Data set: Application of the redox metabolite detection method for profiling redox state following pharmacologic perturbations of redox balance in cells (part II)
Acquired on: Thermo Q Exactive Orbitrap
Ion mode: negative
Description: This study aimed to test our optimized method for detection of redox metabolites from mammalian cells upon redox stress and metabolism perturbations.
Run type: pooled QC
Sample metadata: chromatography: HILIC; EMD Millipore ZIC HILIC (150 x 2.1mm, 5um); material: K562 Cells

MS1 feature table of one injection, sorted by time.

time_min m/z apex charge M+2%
9.58 220.147 6.5e4 - -
9.58 550.118 5.5e4 - -
9.58 321.000 5.5e4 - -
9.58 382.101 4.4e4 - -
9.58 224.083 4.2e4 - -
9.58 275.013 4.0e4 - -
9.58 280.207 4.0e4 - -
9.58 269.249 3.7e4 - -
9.60 390.081 4.7e5 1 -
9.62 80.965 2.4e5 - -
9.62 101.061 2.3e5 - -
9.62 115.040 1.2e5 - -
9.62 157.087 1.1e5 - -
9.62 213.017 9.5e4 - -
9.62 110.985 9.4e4 - -
9.62 256.236 7.7e4 - -
9.62 573.148 6.3e4 - -
9.62 339.057 5.6e4 - -
9.62 380.074 5.1e4 - -
9.62 376.042 4.6e4 - -
9.62 360.025 4.1e4 - -
9.62 380.061 4.0e4 - -
9.62 238.128 3.8e4 - -
9.62 337.042 3.5e4 - -
9.62 307.116 3.4e4 - -
9.65 138.020 2.9e5 - -
9.65 358.091 2.6e5 1 -
9.65 344.060 2.6e5 1 -
9.65 226.049 2.0e5 - -
9.65 87.045 1.8e5 - -
9.65 161.009 1.4e5 - -
9.65 307.074 9.7e4 - -
9.65 239.140 8.0e4 - -
9.65 287.102 7.6e4 - -
9.65 449.108 6.7e4 - -
9.65 527.128 6.5e4 - -
9.65 223.029 6.3e4 - -
9.65 292.008 6.0e4 - -
9.65 344.049 5.8e4 - -
9.65 245.057 4.6e4 - -
9.65 253.218 4.5e4 - -
9.65 226.018 4.4e4 - -
9.65 357.134 4.1e4 - -
9.65 245.039 3.8e4 - -
9.65 428.130 3.7e4 - -
9.65 253.145 3.5e4 - -
9.65 277.145 3.5e4 - -
9.65 464.992 3.4e4 - -
9.67 397.116 1.6e5 - -
9.67 688.215 1.2e5 1 5
9.67 306.052 4.8e4 - -
9.69 168.043 4.5e5 - -
9.69 95.962 4.2e5 - -
9.69 152.060 2.1e5 - -
9.69 365.126 2.0e5 1 -
9.69 147.043 1.6e5 - -
9.69 659.234 1.4e5 1 -
9.69 338.073 1.3e5 - -
9.69 505.144 1.2e5 1 -
9.69 200.069 1.1e5 - -
9.69 842.303 1.0e5 - -
9.69 103.999 9.8e4 - -
9.69 514.138 9.3e4 1 -
9.69 322.079 9.1e4 - -
9.69 222.039 6.1e4 - -
9.69 331.046 5.5e4 - -
9.69 335.074 5.5e4 - -
9.69 349.122 5.3e4 - -
9.69 234.992 4.6e4 - -
9.69 258.062 4.2e4 - -
9.69 537.023 3.9e4 - -
9.69 536.121 3.9e4 - -
9.69 279.233 3.9e4 - -
9.69 242.944 3.9e4 - -
9.69 294.052 3.7e4 - -
9.69 320.063 3.6e4 - -
9.69 224.001 3.6e4 - -
9.69 266.029 3.5e4 - -
9.69 289.029 3.5e4 - -
9.73 695.249 3.3e5 1 3
9.73 351.094 2.8e5 - -
9.73 427.126 2.8e5 - -
9.73 175.037 2.4e5 - -
9.73 167.035 2.2e5 - -
9.73 548.191 2.1e5 1 -
9.73 186.026 1.7e5 - -
9.73 337.094 1.5e5 - -
9.73 534.161 1.4e5 1 -
9.73 123.993 1.3e5 - -
9.73 202.004 1.1e5 - -
9.73 871.282 1.1e5 - -
9.73 98.974 1.1e5 - -
9.73 228.064 7.1e4 - -
9.73 180.952 7.0e4 - -
9.73 118.952 6.5e4 - -
9.73 374.087 5.0e4 - -
9.73 133.014 5.0e4 - -
9.73 224.083 4.8e4 - -
9.73 335.017 4.8e4 - -
9.73 238.016 4.7e4 - -
9.73 357.108 4.5e4 - -
9.73 498.133 4.3e4 1 -
9.73 254.079 3.9e4 - -
9.73 312.086 3.8e4 - -
9.74 681.218 6.4e4 1 -
9.74 228.205 3.7e4 - -
9.76 131.083 3.4e5 - -
9.76 112.040 2.7e5 - -
9.76 174.048 1.9e5 - -
9.76 343.077 1.3e5 - -
9.76 177.092 1.2e5 - -
9.76 184.063 1.1e5 - -
9.76 226.018 5.9e4 - -
9.76 533.139 5.9e4 - -
9.76 520.130 5.0e4 - -
9.76 241.145 4.2e4 - -
9.76 498.149 4.0e4 - -
9.76 357.155 4.0e4 - -
9.76 580.260 3.8e4 - -
9.76 253.145 3.8e4 - -
9.76 242.080 3.7e4 - -
9.76 353.042 3.6e4 - -
9.80 174.089 3.0e5 - -
9.80 353.054 1.5e5 1 -
9.80 261.150 7.9e4 - -
9.80 163.062 6.7e4 - -
9.80 337.064 5.8e4 - -
9.80 379.089 5.6e4 - -
9.80 372.056 4.5e4 - -
9.80 445.092 4.4e4 - -
9.80 141.092 3.9e4 - -
9.83 301.066 1.6e5 1 -
9.83 481.040 1.4e5 2 -
9.83 205.160 1.1e5 - -
9.83 869.193 1.1e5 - -
9.83 116.072 6.6e4 - -
9.83 343.092 6.4e4 - -
9.83 388.094 5.7e4 - -
9.83 234.992 4.6e4 - -
9.83 100.040 3.8e4 - -
9.83 491.129 3.7e4 - -
9.83 234.158 3.4e4 - -
9.85 334.126 3.4e4 - -
9.87 267.072 2.0e5 1 -
9.87 160.062 1.5e5 - -
9.87 182.964 1.4e5 - -
9.87 308.063 1.3e5 - -
9.87 115.040 1.2e5 - -
9.87 197.057 9.1e4 - -
9.87 300.050 7.7e4 - -
9.87 301.053 4.7e4 - -
9.87 443.105 3.8e4 - -
9.90 88.040 3.8e5 - -
9.90 287.050 3.5e5 1 -
9.90 251.024 3.0e5 2 -
9.90 137.041 2.1e5 - -
9.90 708.108 1.8e5 - -
9.90 330.045 1.6e5 - -
9.90 337.078 1.5e5 - -
9.90 315.097 1.2e5 - -
9.90 187.988 7.0e4 - -
9.90 381.543 6.7e4 - -
9.90 205.961 6.6e4 - -
9.90 278.999 6.6e4 - -
9.90 287.038 5.2e4 - -
9.90 323.062 4.0e4 - -
9.90 507.046 3.4e4 - -
9.90 309.032 3.4e4 - -
9.90 337.066 3.3e4 - -
9.92 347.039 3.8e5 - -
9.92 272.054 3.6e5 1 -
9.92 375.038 1.3e5 - -
9.92 459.066 4.9e4 - -
9.94 675.073 1.3e5 - -
9.94 185.112 1.3e5 - -
9.94 144.111 1.0e5 - -
9.94 412.065 9.9e4 1 -
9.94 354.073 8.3e4 - -
9.94 697.055 7.7e4 1 -
9.94 194.005 7.2e4 - -
9.94 304.044 7.0e4 - -
9.94 226.084 7.0e4 - -
9.94 286.051 5.8e4 - -
9.94 221.119 5.4e4 - -
9.94 374.042 4.4e4 - -
9.94 320.063 4.4e4 - -
9.94 349.042 4.2e4 - -
9.94 113.061 4.0e4 - -
9.94 251.052 3.8e4 - -
9.94 189.004 3.4e4 - -
9.96 343.021 4.7e4 - -
9.98 435.079 2.6e5 1 -
9.98 151.040 1.1e5 - -
9.98 363.034 1.1e5 - -
9.98 547.019 1.1e5 - -
9.98 192.989 1.0e5 - -
9.98 229.012 9.9e4 - -
9.98 326.027 9.7e4 - -
9.98 277.057 7.6e4 - -
9.98 260.071 7.3e4 1 -
9.98 199.991 6.8e4 - -
9.98 212.003 6.6e4 - -
9.98 541.004 5.4e4 - -
9.98 348.043 4.7e4 - -
9.98 169.087 4.3e4 - -
9.98 341.110 4.2e4 - -
9.98 105.936 3.4e4 - -
10.01 487.101 3.3e5 1 -
10.01 90.971 2.8e5 - -
10.01 80.965 2.1e5 - -
10.01 446.034 1.7e5 1 -
10.01 119.035 1.3e5 - -
10.01 181.014 6.4e4 - -
10.01 135.045 6.4e4 - -
10.01 187.098 5.0e4 - -
10.01 142.051 4.6e4 - -
10.01 156.943 4.5e4 - -
10.01 198.986 4.4e4 - -
10.01 141.092 4.2e4 - -
10.01 123.902 4.2e4 - -
10.01 244.033 4.1e4 - -
10.01 274.057 3.6e4 - -
10.01 198.005 3.4e4 - -
10.03 466.003 7.7e4 - -
10.03 365.049 5.1e4 - -
10.05 714.095 2.0e5 1 -
10.05 429.059 1.1e5 - -
10.05 169.098 9.2e4 - -
10.05 152.989 9.1e4 - -
10.05 736.076 8.5e4 - -
10.05 382.043 6.0e4 - -
10.05 448.006 4.6e4 - -
10.05 211.002 4.2e4 - -
10.05 160.025 3.8e4 - -
10.05 122.991 3.8e4 - -
10.05 284.268 3.7e4 - -
10.05 365.037 3.6e4 - -
10.05 118.051 3.4e4 - -
10.07 385.063 4.6e5 1 -
10.07 447.992 9.2e4 - -
10.09 393.095 2.1e5 1 -
10.09 259.023 1.4e5 - -
10.09 415.077 1.3e5 - -
10.09 211.026 8.4e4 - -
10.09 548.092 7.4e4 - -
10.09 166.015 7.1e4 - -
10.09 288.006 6.9e4 - -
10.09 626.116 6.8e4 - -
10.09 391.033 6.7e4 - -
10.09 171.066 6.7e4 - -
10.09 253.993 6.5e4 - -
10.09 279.233 5.1e4 - -
10.09 159.030 4.8e4 - -
10.09 459.012 4.7e4 - -
10.09 659.043 4.4e4 - -
10.09 465.015 4.1e4 - -
10.09 224.083 3.9e4 - -
10.09 250.021 3.8e4 - -
10.09 408.044 3.6e4 - -
10.11 298.070 1.7e5 1 -
10.11 637.061 5.3e4 - -
10.12 443.047 4.3e5 1 -
10.12 632.103 3.7e5 1 -
10.12 120.981 3.0e5 - -
10.12 323.029 2.7e5 1 -
10.12 231.998 2.6e5 1 11
10.12 654.086 2.1e5 1 -
10.12 289.995 1.8e5 - -
10.12 604.132 1.6e5 1 38
10.12 130.062 1.4e5 - -
10.12 313.045 1.4e5 - -
10.12 274.105 1.2e5 - -
10.12 247.976 9.8e4 - -
10.12 122.025 7.1e4 - -
10.12 351.970 7.0e4 - -
10.12 311.977 7.0e4 - -
10.12 676.069 6.7e4 - -
10.12 176.936 6.5e4 - -
10.12 98.025 6.1e4 - -
10.12 250.009 5.4e4 - -
10.12 164.057 5.2e4 - -
10.12 152.036 4.8e4 - -
10.12 196.985 4.7e4 - -
10.12 116.983 4.6e4 - -
10.12 449.070 4.3e4 - -
10.12 92.022 4.3e4 - -
10.12 606.035 3.9e4 - -
10.12 379.064 3.7e4 - -
10.12 247.985 3.4e4 - -
10.12 145.124 3.4e4 - -
10.14 265.986 7.0e4 - -
10.14 465.030 3.9e4 - -
10.14 484.075 3.7e4 - -
10.14 501.031 3.5e4 - -
10.14 377.035 3.5e4 - -
10.16 112.052 3.9e5 - -
10.16 839.099 1.8e5 1 -
10.16 346.056 1.3e5 - -
10.16 186.953 5.9e4 - -
10.16 861.079 5.9e4 - -
10.16 465.066 5.1e4 - -
10.16 755.081 4.7e4 - -
10.16 817.115 4.6e4 - -
10.16 96.977 4.5e4 - -
10.16 154.015 4.4e4 - -
10.16 243.099 4.3e4 - -
10.18 401.058 1.2e5 1 27
10.19 345.024 2.5e5 1 -
10.19 379.029 1.4e5 - -
10.19 380.027 1.3e5 1 -
10.19 338.989 1.1e5 - -
10.19 272.003 1.0e5 - -
10.19 271.991 7.8e4 - -
10.19 377.014 6.9e4 - -
10.19 111.020 6.0e4 - -
10.19 232.946 5.9e4 - -
10.19 386.067 5.6e4 - -
10.19 287.968 5.5e4 - -
10.19 322.045 5.0e4 - -
10.19 419.069 4.3e4 - -
10.19 246.968 4.2e4 - -
10.19 290.088 4.1e4 - -
10.19 329.988 3.8e4 - -
10.19 293.985 3.6e4 - -
10.19 424.039 3.6e4 - -
10.19 185.118 3.5e4 - -
10.19 105.046 3.4e4 - -
10.21 402.009 4.5e4 - -
10.23 193.024 6.3e4 - -
10.23 127.077 4.4e4 - -
10.23 118.041 4.2e4 - -
10.23 170.028 3.8e4 - -
10.23 644.026 3.8e4 - -
10.23 194.082 3.6e4 - -
10.25 628.060 3.6e5 1 -
10.27 258.039 1.6e5 - -
10.27 260.024 1.2e5 1 -
10.27 650.042 7.7e4 1 -
10.27 190.973 3.8e4 - -
10.27 124.041 3.6e4 - -
10.30 100.986 2.5e5 - -
10.30 295.886 1.4e5 - -
10.30 297.883 1.0e5 - -
10.30 130.999 8.2e4 - -
10.30 154.015 5.2e4 - -
10.30 253.002 5.0e4 - -
10.30 151.994 4.2e4 - -
10.30 144.976 3.4e4 - -
10.32 382.551 4.3e4 - -
10.34 128.997 3.2e5 - -
10.34 148.033 2.2e5 - -
10.34 156.943 1.0e5 - -
10.36 253.050 1.8e5 - -
10.38 192.023 3.3e5 - -
10.38 85.030 2.9e5 - -
10.38 213.002 9.6e4 - -
10.38 192.973 9.1e4 - -
10.38 231.000 4.3e4 - -
10.38 191.011 4.2e4 - -
10.38 184.977 3.7e4 - -
10.40 239.017 3.5e5 1 9
10.40 281.028 6.6e4 - -
10.41 347.041 1.2e5 - -
10.41 343.029 1.1e5 1 -
10.41 155.000 4.4e4 - -
10.41 149.034 4.3e4 - -
10.41 361.040 4.2e4 - -
10.41 140.978 3.6e4 - -
10.41 146.025 3.3e4 - -
10.43 405.030 1.5e5 - -
10.43 423.040 7.7e4 - -
10.43 251.018 3.7e4 - -
10.45 152.981 3.1e5 - -
10.45 149.028 1.3e5 - -
10.45 140.966 9.6e4 - -
10.45 166.996 9.3e4 - -
10.45 252.995 7.7e4 - -
10.45 260.999 6.9e4 - -
10.45 105.038 4.6e4 - -
10.45 102.028 4.6e4 - -
10.47 246.977 3.7e4 - -
10.49 166.054 4.0e5 - -
10.49 74.994 1.9e5 - -
10.49 122.968 1.3e5 - -
10.49 228.997 1.0e5 - -
10.49 222.915 7.4e4 - -
10.49 239.140 7.1e4 - -
10.49 231.028 6.7e4 - -
10.49 96.977 4.3e4 - -
10.49 206.989 4.3e4 - -
10.49 148.962 4.2e4 - -
10.49 88.012 3.8e4 - -
10.49 270.993 3.4e4 - -
10.51 303.049 4.7e4 - -
10.52 90.971 2.9e5 - -
10.52 380.048 1.6e5 1 -
10.52 156.943 1.2e5 - -
10.52 188.940 1.0e5 - -
10.52 140.012 9.2e4 - -
10.52 180.958 8.1e4 - -
